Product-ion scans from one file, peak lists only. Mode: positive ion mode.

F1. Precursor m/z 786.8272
#m/z (Th),INTENSITY
90.9770,100
226.9533,68
158.9652,33
106.9513,10
242.9272,9
362.9290,5
430.9182,4
174.9391,2

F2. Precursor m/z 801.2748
#m/z (Th),INTENSITY
70.0657,100
131.0821,45
137.0243,45
89.0603,27
84.0816,27
194.0459,24
243.0899,16
129.1033,12
133.0870,12
218.1139,11
166.0512,10
102.1287,9
283.2645,7
136.0769,6
116.0718,6
332.1587,5
132.0994,4
229.1544,3
775.8406,3
263.1404,2

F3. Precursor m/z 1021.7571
#m/z (Th),INTENSITY
86.0970,100
84.9605,49
70.0657,33
137.0241,16
131.0822,15
89.0603,10
84.0816,10
194.0462,8
57.0706,6
243.0898,5
129.1032,4
218.1146,4
166.0518,3
87.1001,3
102.1286,3
283.2646,2
116.0719,2

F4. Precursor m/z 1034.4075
#m/z (Th),INTENSITY
86.0970,100
84.9605,49
70.0657,33
72.0814,20
137.0241,16
131.0822,15
89.0603,10
84.0816,10
194.0462,8
69.0706,6
120.0818,6
57.0706,6
243.0898,5
129.1032,4
218.1146,4
166.0518,3
87.1001,3
102.1286,3
283.2646,2
116.0719,2

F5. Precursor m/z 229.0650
#m/z (Th),INTENSITY
137.0241,100
131.0822,95
89.0603,63
194.0462,51
133.0865,30
218.1146,25
166.0518,21
136.0765,15
138.0281,4

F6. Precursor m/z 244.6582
#m/z (Th),INTENSITY
86.0970,100
70.0657,33
72.0814,20
137.0241,16
131.0822,15
89.0603,10
84.0816,10
194.0462,8
69.0706,6
120.0818,6
57.0706,6
243.0898,5
129.1032,4
218.1146,4
166.0518,3
87.1001,3
102.1286,3
116.0719,2

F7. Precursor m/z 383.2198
#m/z (Th),INTENSITY
86.0970,100
70.0657,33
72.0814,20
137.0241,16
131.0822,15
84.0816,10
194.0462,8
69.0706,6
120.0818,6
243.0898,5
129.1032,4
218.1146,4
166.0518,3
87.1001,3
102.1286,3
283.2646,2
116.0719,2

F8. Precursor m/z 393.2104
#m/z (Th),INTENSITY
137.0241,100
131.0822,95
89.0603,63
194.0462,51
133.0865,30
243.0898,30
218.1146,25
166.0518,21
136.0765,15
283.2646,15
332.1593,11
229.1546,8
263.1407,4
138.0281,4
275.1349,4

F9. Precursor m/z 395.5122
#m/z (Th),INTENSITY
137.0241,100
131.0822,95
89.0603,63
84.0816,62
194.0462,51
57.0706,40
243.0898,30
218.1146,25
166.0518,21
102.1286,20
136.0765,15
283.2646,15
332.1593,11
229.1546,8
263.1407,4
138.0281,4
275.1349,4
97.9709,3

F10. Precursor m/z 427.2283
#m/z (Th),INTENSITY
86.0970,100
70.0657,33
72.0814,20
137.0241,16
131.0822,15
84.0451,11
194.0462,8
69.0343,7
120.0818,6
243.0898,5
129.1032,4
218.1146,4
166.0518,3
87.1001,3
136.0765,2
283.2646,2
116.0719,2

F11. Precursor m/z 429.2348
#m/z (Th),INTENSITY
86.0970,100
137.0241,16
131.0822,15
89.0603,10
194.0462,8
69.0706,6
243.0898,5
218.1146,4
166.0518,3
87.1001,3
136.0765,2
283.2646,2

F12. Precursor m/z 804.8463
#m/z (Th),INTENSITY
90.9770,100
226.9533,68
158.9652,33
106.9513,10
242.9272,9
362.9290,5
430.9182,4
174.9391,2

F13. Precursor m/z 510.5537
#m/z (Th),INTENSITY
137.0241,100
131.0822,95
89.0603,63
194.0462,51
243.0898,30
218.1146,25
166.0518,21
102.1286,20
136.0765,15
283.2646,15
332.1593,11
229.1546,8
263.1407,4
138.0281,4
275.1349,4

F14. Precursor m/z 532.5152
#m/z (Th),INTENSITY
84.9605,100
70.0657,66
137.0241,32
131.0822,31
89.0603,20
84.0816,20
194.0462,17
133.0865,10
243.0898,10
129.1032,8
218.1146,8
166.0518,7
102.1286,6
136.0765,5
283.2646,5
116.0719,4
332.1593,3
132.1011,3
229.1546,3

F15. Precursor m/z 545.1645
#m/z (Th),INTENSITY
84.9605,100
137.0241,32
131.0822,31
89.0603,20
84.0816,20
194.0462,17
57.0706,13
133.0865,10
243.0898,10
218.1146,8
166.0518,7
102.1286,6
136.0765,5
283.2646,5
332.1593,3
229.1546,3

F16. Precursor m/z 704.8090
#m/z (Th),INTENSITY
86.0970,100
84.9605,49
70.0657,33
137.0241,16
131.0822,15
89.0603,10
84.0816,10
194.0462,8
69.0706,6
120.0818,6
57.0706,6
243.0898,5
129.1032,4
218.1146,4
166.0518,3
87.1001,3
102.1286,3
283.2646,2
116.0719,2

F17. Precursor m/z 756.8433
#m/z (Th),INTENSITY
86.0970,100
137.0241,16
131.0822,15
89.0603,10
84.0816,10
194.0462,8
69.0706,6
243.0898,5
129.1032,4
218.1146,4
166.0518,3
87.1001,3
136.0765,2
283.2646,2
116.0719,2

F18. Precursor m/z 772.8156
#m/z (Th),INTENSITY
86.0970,100
137.0241,16
131.0822,15
194.0462,8
69.0343,7
243.0898,5
218.1146,4
166.0518,3
87.1001,3
136.0765,2

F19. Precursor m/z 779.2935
#m/z (Th),INTENSITY
137.0241,100
89.0603,63
194.0462,51
69.0706,40
133.0865,30
243.0898,30
166.0518,21
102.1286,20
283.2646,15
332.1593,11
753.8502,8
754.3554,7
676.3179,5
263.1407,4
736.8434,4
736.3424,4
138.0281,4
275.1349,4
657.3359,3
657.8291,3
704.8364,2

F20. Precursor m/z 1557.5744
#m/z (Th),INTENSITY
764.8525,100
779.3125,83
765.3542,63
131.0821,57
137.0243,57
779.8147,56
798.2899,40
84.0450,40
89.0603,35
194.0459,30
772.8375,25
790.3051,24
798.7888,22
243.0899,20
1506.7128,17
790.8052,16
129.1033,15
218.1139,14
773.3362,14
166.0512,12
102.1287,11
744.8570,11
283.2645,8
136.0769,7
116.0718,7
332.1587,7
745.3563,6
753.8526,5

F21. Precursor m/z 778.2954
#m/z (Th),INTENSITY
84.9605,100
137.0241,32
131.0822,31
89.0603,20
84.0816,20
194.0462,17
133.0865,10
243.0898,10
218.1146,8
166.0518,7
102.1286,6
136.0765,5
283.2646,5
332.1593,3
132.1011,3
229.1546,3

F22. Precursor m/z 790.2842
#m/z (Th),INTENSITY
137.0241,100
131.0822,95
194.0462,51
133.0865,30
243.0898,30
218.1146,25
166.0518,21
102.1286,20
283.2646,15
332.1593,11
753.8502,8
229.1546,8
754.3554,7
676.3179,5
263.1407,4
736.8434,4
736.3424,4
138.0281,4
275.1349,4
657.3359,3
657.8291,3
704.8364,2

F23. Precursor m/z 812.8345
#m/z (Th),INTENSITY
90.9770,100
226.9533,68
158.9652,33
106.9513,10
242.9272,9
362.9290,5
430.9182,4
174.9391,2

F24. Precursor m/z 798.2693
#m/z (Th),INTENSITY
86.0970,100
137.0241,16
131.0822,15
194.0462,8
69.0706,6
133.0865,5
243.0898,5
218.1146,4
166.0518,3
136.0765,2
283.2646,2

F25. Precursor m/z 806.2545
#m/z (Th),INTENSITY
137.0241,100
131.0822,95
89.0603,63
194.0462,51
133.0865,30
243.0898,30
218.1146,25
166.0518,21
102.1286,20
136.0765,15
283.2646,15
332.1593,11
753.8502,8
229.1546,8
754.3554,7
263.1407,4
736.8434,4
736.3424,4
138.0281,4
275.1349,4
657.3359,3
657.8291,3
704.8364,2

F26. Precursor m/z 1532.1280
#m/z (Th),INTENSITY
86.0607,100
84.9604,55
1528.6989,39
70.0657,34
131.0825,15
137.0241,15
84.0450,11
89.0604,10
194.0463,8
57.0708,7
133.0867,6
243.0898,4
1488.7010,4
218.1149,4
129.1038,4
166.0522,4
102.1284,3
136.0763,3
87.1004,3
1506.6958,2
283.2646,2
116.0715,2

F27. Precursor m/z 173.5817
#m/z (Th),INTENSITY
86.0971,100
84.9604,62
70.0656,39
72.0813,20
137.0241,14
131.0824,13
89.0605,12
84.0814,11
57.0708,8
133.0868,7
120.0823,7
69.0704,6
129.1037,4
136.0768,3
102.1283,3
166.0517,3
87.1002,3
116.0716,2

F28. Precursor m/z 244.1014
#m/z (Th),INTENSITY
86.0971,100
84.9604,62
70.0656,39
72.0813,20
131.0824,15
137.0241,14
89.0605,12
84.0814,11
133.0868,7
194.0463,7
120.0823,7
69.0704,6
129.1037,4
218.1149,4
136.0768,3
166.0517,3
87.1002,3
86.0609,2
116.0716,2

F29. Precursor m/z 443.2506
#m/z (Th),INTENSITY
70.0657,100
131.0825,46
137.0241,44
84.0815,30
194.0463,25
166.0522,9
136.0763,9
116.0715,6
84.0450,3
110.0726,2

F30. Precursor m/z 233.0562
#m/z (Th),INTENSITY
70.0656,100
137.0241,37
84.0814,30
133.0868,19
120.0823,17
129.1037,11
136.0768,8
166.0517,8
86.0609,6
116.0716,6
166.0868,5
132.1012,4
110.0722,2

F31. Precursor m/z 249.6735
#m/z (Th),INTENSITY
84.9604,100
70.0657,61
84.0815,18
89.0604,18
57.0708,13
133.0867,11
102.1284,6
136.0763,5
116.0715,4
132.1010,3
229.1552,2

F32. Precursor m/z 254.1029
#m/z (Th),INTENSITY
84.0814,100
133.0868,64
136.0768,28
86.0609,21
166.0868,17
110.0722,8
87.0491,3
58.0662,2

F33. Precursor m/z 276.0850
#m/z (Th),INTENSITY
70.0658,100
89.0606,31
84.0814,28
133.0869,19
120.0822,17
86.0609,13
129.1034,9
136.0771,9
166.0882,8
116.0715,6
132.0996,4
229.1551,3
110.0719,3

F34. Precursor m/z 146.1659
#m/z (Th),INTENSITY
89.0604,100
97.9699,94
57.0708,47
84.0451,33
102.1282,28
133.0869,26

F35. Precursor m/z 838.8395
#m/z (Th),INTENSITY
90.9770,100
226.9533,68
158.9652,33
106.9513,10
242.9272,9
362.9290,5
430.9182,4
174.9391,2

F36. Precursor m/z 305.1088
#m/z (Th),INTENSITY
86.0971,100
84.9604,62
70.0656,39
137.0241,14
89.0605,12
84.0814,11
57.0708,8
133.0868,7
194.0463,7
120.0823,7
129.1037,4
218.1149,4
136.0768,3
102.1283,3
166.0517,3
116.0716,2
283.2637,2

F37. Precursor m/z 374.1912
#m/z (Th),INTENSITY
137.0241,100
131.0825,94
89.0604,67
194.0463,56
133.0867,40
243.0898,29
218.1149,26
166.0522,21
136.0763,19
283.2646,15
229.1552,8
138.0278,4
263.1416,4
166.0868,3

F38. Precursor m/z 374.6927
#m/z (Th),INTENSITY
84.9604,100
70.0656,62
89.0605,20
84.0814,18
133.0868,12
136.0768,5
116.0716,3
166.0868,3
132.1012,3
229.1562,2

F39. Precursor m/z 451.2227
#m/z (Th),INTENSITY
86.0971,100
70.0657,34
137.0241,15
131.0825,14
89.0604,10
194.0463,8
69.0705,6
243.0898,4
218.1149,4
102.1284,3
166.0522,3
136.0763,3
87.1004,3
283.2646,2

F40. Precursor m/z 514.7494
#m/z (Th),INTENSITY
84.9604,100
84.0815,18
89.0604,18
194.0463,15
133.0867,11
136.0763,5
283.2646,4
229.1552,2

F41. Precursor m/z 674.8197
#m/z (Th),INTENSITY
86.0971,100
84.9604,56
70.0657,34
131.0825,16
137.0241,15
84.0815,10
89.0604,10
194.0463,8
57.0708,7
120.0821,6
133.0867,6
243.0898,4
218.1149,4
129.1038,4
102.1284,3
166.0522,3
136.0763,3
87.1004,3
283.2646,2
116.0715,2

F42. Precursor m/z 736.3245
#m/z (Th),INTENSITY
70.0656,100
84.0814,30
133.0868,19
136.0768,8
86.0609,6
116.0716,6
166.0868,5
263.1398,2
110.0722,2

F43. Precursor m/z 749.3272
#m/z (Th),INTENSITY
86.0971,100
84.9604,62
70.0656,39
72.0813,20
131.0824,15
137.0241,14
89.0605,12
84.0814,11
57.0708,8
133.0868,7
194.0463,7
120.0823,7
69.0704,6
129.1037,4
243.0902,4
218.1149,4
136.0768,3
102.1283,3
166.0517,3
87.1002,3
116.0716,2
283.2637,2

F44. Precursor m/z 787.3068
#m/z (Th),INTENSITY
86.0971,100
137.0241,15
131.0825,14
89.0604,10
194.0463,8
69.0705,6
133.0867,6
243.0898,4
218.1149,4
102.1284,3
166.0522,3
136.0763,3
87.1004,3
283.2646,2

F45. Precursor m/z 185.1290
#m/z (Th),INTENSITY
84.9604,100
70.0658,61
89.0606,19
84.0814,17
133.0869,12
86.0609,8
136.0771,5
166.0882,5
116.0715,4

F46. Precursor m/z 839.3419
#m/z (Th),INTENSITY
90.9770,100
226.9533,68
158.9652,33
106.9513,10
242.9272,9
362.9290,5
430.9182,4
174.9391,2

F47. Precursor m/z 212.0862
#m/z (Th),INTENSITY
84.9604,100
89.0606,19
84.0814,17
133.0869,12
86.0609,8
136.0771,5
166.0882,5

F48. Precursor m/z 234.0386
#m/z (Th),INTENSITY
133.0869,100
86.0609,65
136.0771,45
166.0882,39
114.0555,5
58.0659,3
167.0552,3

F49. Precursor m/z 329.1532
#m/z (Th),INTENSITY
86.0971,100
84.9604,72
70.0658,44
137.0242,15
131.0822,14
89.0606,14
84.0814,12
133.0869,8
120.0822,7
194.0464,7
86.0609,6
129.1034,4
136.0771,4
166.0882,3
166.0520,3
116.0715,3
283.2640,2

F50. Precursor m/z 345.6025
#m/z (Th),INTENSITY
70.0658,100
84.0814,28
133.0869,19
86.0609,13
136.0771,9
166.0882,8
116.0715,6
110.0719,3
263.1394,2

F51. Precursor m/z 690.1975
#m/z (Th),INTENSITY
84.9604,100
70.0658,61
89.0606,19
84.0814,17
133.0869,12
86.0609,8
136.0771,5
166.0882,5
116.0715,4
